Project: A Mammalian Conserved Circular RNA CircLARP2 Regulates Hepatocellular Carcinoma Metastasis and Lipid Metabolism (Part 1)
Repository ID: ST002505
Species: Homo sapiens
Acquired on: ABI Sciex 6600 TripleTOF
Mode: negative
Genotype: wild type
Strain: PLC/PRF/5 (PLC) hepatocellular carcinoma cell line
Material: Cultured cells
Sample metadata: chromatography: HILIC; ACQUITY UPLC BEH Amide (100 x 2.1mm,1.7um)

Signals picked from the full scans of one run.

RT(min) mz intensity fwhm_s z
4.62 149.046 7.6e3 9 -
4.62 320.076 2.0e3 9 -
4.62 321.073 1.9e3 8 -
4.62 395.062 1.4e3 6 -
4.63 283.078 4.5e3 15 1
4.63 357.217 1.9e3 4 -
4.63 175.019 1.8e3 5 -
4.63 181.052 1.8e3 9 -
4.63 402.134 1.2e3 7 -
4.65 215.034 1.6e3 11 -
4.65 203.084 1.4e3 5 -
4.66 233.020 1.9e3 9 -
4.66 231.098 1.7e3 10 -
4.66 173.091 1.6e3 4 -
4.67 201.025 2.9e3 12 -
4.68 281.111 1.1e3 6 -
4.68 515.193 1.1e3 4 -
4.69 144.067 4.4e3 7 -
4.69 76.970 1.3e3 10 -
4.69 272.163 1.2e3 4 -
4.71 272.127 4.9e3 5 -
4.71 138.019 1.5e3 12 -
4.71 219.081 1.5e3 3 -
4.71 724.368 1.4e3 7 1
4.71 305.019 1.2e3 7 -
4.71 158.045 1.1e3 10 -
4.72 217.003 1.0e4 20 -
4.72 121.029 1.8e3 12 -
4.73 218.020 3.7e3 5 -
4.73 245.041 3.1e3 6 -
4.73 146.046 2.6e3 4 -
4.73 142.051 1.7e3 6 -
4.73 237.089 1.6e3 5 -
4.73 318.050 1.3e3 7 -
4.73 150.017 1.3e3 4 -
4.73 174.077 1.2e3 4 -
4.73 882.497 1.2e3 6 1
4.74 310.117 5.8e3 6 -
4.74 261.012 1.9e3 4 -
4.74 233.994 1.5e3 5 -
